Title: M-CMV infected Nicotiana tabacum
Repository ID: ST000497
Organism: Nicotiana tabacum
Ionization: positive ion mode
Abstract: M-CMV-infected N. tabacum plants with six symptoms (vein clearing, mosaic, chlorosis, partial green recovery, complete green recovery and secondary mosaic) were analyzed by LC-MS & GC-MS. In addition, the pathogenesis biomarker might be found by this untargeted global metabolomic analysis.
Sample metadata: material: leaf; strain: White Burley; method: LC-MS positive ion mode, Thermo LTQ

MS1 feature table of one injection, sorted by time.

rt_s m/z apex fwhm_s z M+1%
114 427.1 1.9e4 2 - -
114 311.2 1.6e4 2 - -
114 120.1 1.5e4 2 - -
115 444.1 4.8e4 3 1 28
115 297.0 2.3e4 2 - -
115 430.1 1.7e4 2 1 33
115 714.0 1.7e4 2 1 65
115 416.0 1.2e4 3 - -
115 443.3 1.1e4 3 - -
115 556.2 1.0e4 2 - -
115 239.1 1.4e4 3 - -
115 226.1 1.1e4 9 - -
116 225.2 2.7e4 3 - -
116 227.2 1.4e4 2 - -
116 298.1 3.4e4 2 1 25
116 284.2 2.8e4 4 - -
116 100.0 2.5e4 2 - -
116 270.2 1.2e4 4 - -
116 449.3 1.1e4 2 - -
117 219.1 4.0e4 2 - -
117 237.2 2.4e4 2 - -
117 221.1 1.9e4 2 - -
117 206.1 2.5e4 10 - -
117 408.1 1.8e4 3 - -
117 399.4 1.6e4 3 - -
117 154.0 1.3e4 4 - -
117 512.1 1.2e4 3 1 45
117 228.1 9.2e3 6 - -
117 105.0 4.3e4 2 - -
117 388.1 1.6e4 3 1 32
118 260.1 2.5e4 2 1 27
118 242.2 1.4e4 4 - -
118 374.2 1.4e4 2 - -
118 361.2 1.2e4 2 - -
118 257.1 1.2e4 3 - -
119 455.4 5.0e4 2 1 23
119 138.1 2.0e4 3 - -
119 224.1 1.5e4 19 - -
119 385.0 1.1e4 3 - -
119 324.1 9.3e3 13 - -
119 350.1 1.3e4 2 1 33
120 203.1 4.4e4 4 - -
121 121.1 1.2e4 15 - -
121 184.1 5.0e4 3 - -
121 469.3 9.3e3 2 - -
122 347.3 4.4e4 2 - -
122 178.1 2.1e4 6 - -
122 449.3 1.9e4 2 1 34
122 353.2 1.8e4 2 - -
122 189.2 2.2e4 2 - -
122 248.2 1.8e4 2 - -
122 233.2 1.7e4 2 - -
122 309.2 1.4e4 8 - -
122 473.0 1.2e4 2 - -
122 212.1 4.7e4 2 - -
122 182.1 3.7e4 8 - -
122 306.2 1.9e4 3 - -
123 231.2 1.0e4 3 - -
123 268.2 1.0e4 2 - -
124 188.1 2.7e4 2 - -
124 261.2 1.9e4 2 - -
124 346.2 1.7e4 2 - -
124 254.2 2.0e4 4 - -
125 218.1 2.5e4 3 - -
125 293.1 1.9e4 2 - -
125 128.1 1.4e4 3 - -
125 265.2 1.2e4 2 - -
125 294.1 1.2e4 3 - -
125 257.1 3.3e4 2 - -
125 385.1 2.9e4 3 - -
125 462.1 2.1e4 2 1 36
126 234.1 4.8e4 2 - -
126 238.2 2.5e4 2 - -
126 460.5 1.8e4 3 - -
126 341.2 1.8e4 2 - -
126 310.1 1.5e4 3 - -
126 319.2 1.4e4 2 - -
126 307.1 1.0e4 3 - -
126 95.5 5.6e4 4 - -
126 684.4 1.1e4 2 - -
127 347.3 1.2e4 2 - -
127 296.2 4.7e4 2 1 24
127 384.2 4.5e4 1 - -
127 282.2 1.3e4 2 - -
127 283.3 1.0e4 4 - -
128 286.5 1.7e4 3 - -
128 247.2 1.8e4 3 - -
128 295.2 1.2e4 9 - -
129 332.2 2.7e4 2 1 25
129 364.3 2.2e4 2 1 30
129 230.1 1.9e4 2 - -
129 359.1 1.7e4 2 1 32
129 336.2 1.1e4 4 - -
129 212.1 4.8e4 2 - -
129 235.1 2.7e4 2 - -
129 213.1 1.6e4 6 - -
129 342.2 1.1e4 4 - -
129 229.1 2.9e4 2 - -
129 228.3 1.2e4 3 - -
130 263.4 1.0e4 3 - -
131 208.1 3.1e4 2 - -
131 146.1 2.0e4 6 - -
131 173.1 2.2e4 3 - -
131 231.2 1.5e4 2 - -
132 301.2 4.7e4 4 - -
132 158.2 2.3e4 3 - -
132 354.2 1.5e4 3 - -
132 485.8 1.3e4 2 - -
132 245.1 1.9e4 2 - -
132 483.3 1.5e4 2 1 25
133 438.4 5.3e4 2 1 43
133 244.3 1.5e4 2 - -
133 292.3 1.1e4 2 - -
133 177.1 1.0e4 8 - -
134 298.2 4.7e4 2 1 15
134 303.4 3.3e4 2 - -
134 307.3 3.0e4 3 - -
134 330.2 1.6e4 2 - -
134 490.2 4.7e4 2 1 26
134 889.5 2.0e4 2 - -
134 682.5 1.6e4 4 - -
134 518.0 1.5e4 2 - -
134 522.0 1.3e4 2 1 28
134 518.9 1.0e4 2 - -
134 511.6 9.5e3 3 - -
135 890.2 4.4e4 1 - -
135 515.2 4.1e4 2 1 33
135 441.2 3.2e4 2 1 29
135 82.8 2.5e4 2 - -
135 681.3 2.2e4 2 - -
135 577.7 1.5e4 3 - -
135 445.4 1.3e4 6 - -
135 283.1 1.3e4 2 - -
135 514.5 1.2e4 2 - -
135 487.3 1.0e4 3 - -
135 666.4 9.5e3 1 1 29
135 306.2 2.3e4 4 - -
135 340.9 2.0e4 2 - -
135 487.1 1.6e4 2 - -
135 351.9 1.1e4 2 - -
135 342.0 1.0e4 2 - -
135 440.2 1.0e4 5 - -
135 414.1 1.9e4 2 1 42
135 616.4 1.8e4 2 1 42
135 594.0 1.6e4 2 1 39
135 367.3 9.2e3 2 - -
136 526.5 1.1e4 6 - -
136 351.5 1.1e4 9 - -
136 227.1 2.3e4 2 - -
137 385.3 3.3e4 2 1 25
137 338.2 1.7e4 2 1 31
137 294.2 1.4e4 4 - -
137 746.2 1.4e4 2 1 42
137 380.2 1.3e4 4 1 31
137 264.1 1.3e4 13 - -
137 276.2 1.3e4 3 - -
137 433.3 9.3e3 3 - -
138 284.2 2.2e4 2 - -
138 342.2 1.4e4 2 - -
138 347.3 9.9e3 2 - -
138 239.2 9.6e3 21 - -
138 295.0 5.0e4 3 - -
138 256.2 4.7e4 2 - -
138 192.1 1.9e4 2 - -
138 165.0 1.7e4 42 - -
138 882.7 1.4e4 2 1 48
139 407.9 3.9e4 2 1 22
139 303.5 2.2e4 6 - -
139 335.1 9.7e3 5 - -
140 599.6 5.4e4 2 1 47
140 129.1 2.2e4 23 - -
140 669.0 9.4e3 2 - -
140 550.4 2.7e4 2 1 24
140 253.1 1.1e4 4 - -
140 336.4 1.1e4 3 - -
140 194.0 5.6e4 2 - -
140 296.1 1.6e4 3 - -
140 252.2 1.2e4 3 - -
140 383.3 1.1e4 2 - -
140 263.2 1.0e4 4 - -
140 107.0 9.9e3 42 - -
141 352.1 3.2e4 2 - -
141 190.1 3.0e4 2 - -
141 159.1 2.3e4 22 - -
141 177.1 1.2e4 5 - -
141 668.5 9.7e3 12 1 41
141 377.8 9.3e3 3 - -
141 342.2 4.9e4 2 1 25
141 347.2 2.1e4 2 1 31
141 312.2 2.0e4 3 - -
141 281.2 1.8e4 3 - -
141 354.2 1.4e4 2 - -
141 359.3 1.0e4 2 - -
142 323.2 5.1e4 2 1 28
143 174.1 3.9e4 2 - -
144 138.0 2.7e4 2 - -
144 322.2 1.8e4 2 - -
144 152.1 5.1e4 2 - -
144 441.9 4.0e4 2 - -
144 442.7 2.2e4 3 - -
144 446.2 1.6e4 11 1 42
144 268.1 1.5e4 11 - -
144 882.7 1.0e4 2 1 39
145 295.1 5.0e4 3 - -
145 190.1 2.9e4 3 - -
145 340.2 3.7e4 2 1 20
145 389.5 3.5e4 4 - -
145 502.2 2.7e4 1 1 35
145 353.2 1.2e4 2 - -
145 282.2 1.0e4 4 - -
145 125.1 1.0e4 24 - -
145 524.4 1.0e4 3 1 30
145 292.4 4.0e4 3 1 22
145 265.2 1.1e4 4 - -
145 260.1 1.0e4 3 - -
145 416.2 1.0e4 2 - -
145 271.3 9.3e3 14 - -
146 583.7 3.2e4 4 - -
146 351.1 1.8e4 3 - -
146 390.1 1.7e4 3 - -
146 226.2 9.4e3 26 - -
146 445.4 1.4e4 3 - -
147 270.3 9.2e3 14 - -
147 374.1 3.5e4 2 1 31
147 379.2 1.2e4 3 - -
147 214.1 9.9e3 15 - -
147 112.1 9.1e3 2 - -
148 272.3 2.1e4 2 - -
148 308.3 2.0e4 2 - -
148 189.1 1.4e4 19 - -
148 310.1 1.2e4 17 - -
148 216.2 2.0e4 5 - -
148 403.3 1.6e4 2 1 29
148 359.3 1.4e4 2 - -
149 85.0 2.4e4 22 - -
149 604.0 1.5e4 3 - -
149 604.8 1.5e4 2 1 20
149 309.2 1.1e4 20 - -
149 158.2 1.0e4 24 - -
149 86.1 9.4e3 18 - -
149 416.4 1.4e4 3 1 35
149 497.5 1.3e4 2 1 34
149 330.3 1.3e4 2 - -
149 335.0 9.4e3 10 - -
150 496.5 2.1e4 2 - -
150 334.4 9.9e3 10 - -
150 295.0 3.9e4 3 - -
151 389.5 2.6e4 6 - -
151 405.4 1.8e4 4 - -
151 584.3 1.8e4 6 - -
151 246.1 1.5e4 4 - -
151 540.4 1.1e4 11 1 40
151 259.2 1.0e4 3 - -
151 392.1 4.2e4 2 1 26
151 227.2 3.3e4 2 1 25
151 218.1 2.1e4 8 - -
151 387.0 1.8e4 2 - -
151 249.1 1.1e4 15 - -
152 276.2 1.4e4 2 - -
152 193.2 1.4e4 3 - -
152 370.1 1.2e4 2 - -
152 353.2 1.1e4 4 - -
152 384.1 1.0e4 2 - -
152 372.1 9.3e3 3 - -
152 359.3 2.4e4 2 - -
152 356.3 1.5e4 2 - -
152 426.2 1.1e4 5 - -
152 355.3 1.0e4 5 - -
153 413.2 1.5e4 3 - -
153 433.3 1.3e4 3 - -
154 668.0 1.6e4 3 - -
154 725.9 1.3e4 4 - -
154 232.1 2.5e4 3 - -
154 312.2 1.6e4 4 - -
154 637.6 1.3e4 2 - -
155 725.3 2.0e4 8 - -
155 405.5 1.1e4 3 - -
155 94.1 1.2e4 45 - -
155 344.2 1.0e4 3 - -
156 484.1 2.2e4 7 - -
156 290.8 2.6e4 4 - -
156 234.1 2.4e4 14 - -
156 324.7 1.7e4 2 - -
156 306.3 4.4e4 2 - -
156 252.1 2.3e4 2 - -
156 265.2 1.1e4 3 - -
156 365.3 1.1e4 3 - -
157 179.1 2.9e4 2 - -
157 219.1 2.8e4 2 - -
157 221.2 1.9e4 2 - -
157 237.2 1.4e4 3 - -
157 220.2 1.3e4 8 - -
157 251.1 1.2e4 3 - -
157 225.2 3.0e4 2 - -
157 143.1 1.7e4 25 - -
158 363.4 2.6e4 10 - -
158 545.2 1.8e4 2 - -
158 461.4 1.5e4 2 1 36
158 289.2 1.2e4 4 - -
158 450.3 1.2e4 2 1 46
158 631.2 1.0e4 3 - -
158 183.2 3.7e4 2 - -
158 305.2 2.1e4 19 - -
158 337.0 1.8e4 3 - -
158 577.6 1.3e4 2 - -
158 259.1 1.2e4 2 - -
158 271.2 1.1e4 7 - -
158 248.1 9.4e3 2 - -
158 313.2 9.4e3 10 - -
159 190.2 5.3e4 2 - -
159 300.0 3.4e4 2 - -
159 468.6 1.9e4 2 - -
159 427.2 1.5e4 2 - -
159 441.2 1.3e4 3 - -
159 299.2 1.2e4 3 - -
159 536.2 1.2e4 18 1 52
159 338.0 1.2e4 1 - -
159 557.7 1.1e4 1 - -
159 384.2 1.1e4 4 - -
159 242.1 1.0e4 2 - -
159 388.3 9.8e3 2 - -
159 375.2 5.2e4 2 - -
159 353.0 4.4e4 2 1 33
159 167.1 3.7e4 7 - -
159 286.3 2.2e4 3 - -
159 421.2 1.0e4 3 - -
159 689.3 9.9e3 2 - -
159 589.6 9.5e3 2 - -
159 634.8 9.3e3 3 1 39
159 573.6 9.1e3 5 - -
159 150.1 4.3e4 8 - -
159 376.2 3.4e4 2 1 24
159 217.1 2.8e4 30 - -
159 352.0 2.6e4 2 - -
159 575.2 2.3e4 3 - -
159 374.4 2.1e4 2 - -
159 590.2 2.0e4 3 - -
159 316.2 1.8e4 2 - -
159 501.4 1.1e4 2 - -
159 467.8 1.0e4 4 - -
160 434.1 5.1e4 2 1 35
160 591.3 4.2e4 2 1 39
160 216.2 3.1e4 2 - -
160 413.3 2.7e4 3 1 34
160 454.2 1.9e4 2 1 33
160 423.2 1.9e4 2 - -
160 381.3 1.8e4 2 - -
160 834.3 1.8e4 2 1 80
160 456.4 1.8e4 2 - -
160 594.3 1.2e4 3 - -
160 459.4 1.1e4 2 - -
160 425.3 1.1e4 2 - -
160 568.1 1.1e4 2 1 32
160 613.1 1.0e4 2 - -
160 460.3 1.0e4 3 - -
160 597.8 9.7e3 2 - -
160 622.3 4.7e4 1 - -
160 609.2 4.3e4 1 1 29
160 628.3 3.2e4 3 1 30
160 110.1 3.0e4 2 - -
160 605.3 2.9e4 1 - -
160 366.8 2.6e4 2 - -
160 385.3 2.4e4 3 - -
160 422.2 2.1e4 2 - -
160 611.0 2.0e4 1 1 59
160 597.2 1.9e4 2 - -
160 676.9 1.3e4 4 - -
160 433.2 1.1e4 4 - -
160 607.1 5.5e4 2 1 40
160 333.1 5.0e4 2 - -
160 258.1 3.3e4 2 - -
160 499.0 2.5e4 2 - -
160 453.2 2.1e4 3 - -
160 596.1 1.5e4 4 - -
160 574.2 1.4e4 3 - -
160 499.9 1.4e4 2 - -
160 630.7 1.2e4 3 - -
160 996.7 1.0e4 3 - -
161 386.0 3.7e4 2 - -
161 245.2 2.2e4 3 - -
161 316.0 2.2e4 2 - -
161 458.2 1.9e4 3 - -
161 484.0 1.8e4 12 1 42
161 457.3 1.8e4 3 - -
161 389.2 1.6e4 4 - -
161 455.9 1.2e4 2 - -
161 319.2 1.1e4 3 - -
161 257.3 1.1e4 4 - -
161 452.1 9.4e3 2 - -
161 347.4 5.0e4 2 1 30
161 302.2 2.2e4 3 - -
161 318.2 1.6e4 2 - -
161 227.2 1.5e4 3 - -
161 714.6 1.2e4 2 - -
161 484.8 1.2e4 4 - -
162 174.1 3.1e4 2 - -
162 212.1 1.6e4 6 - -
162 266.2 1.2e4 5 - -
162 407.3 2.7e4 2 - -
162 702.1 2.6e4 2 1 37
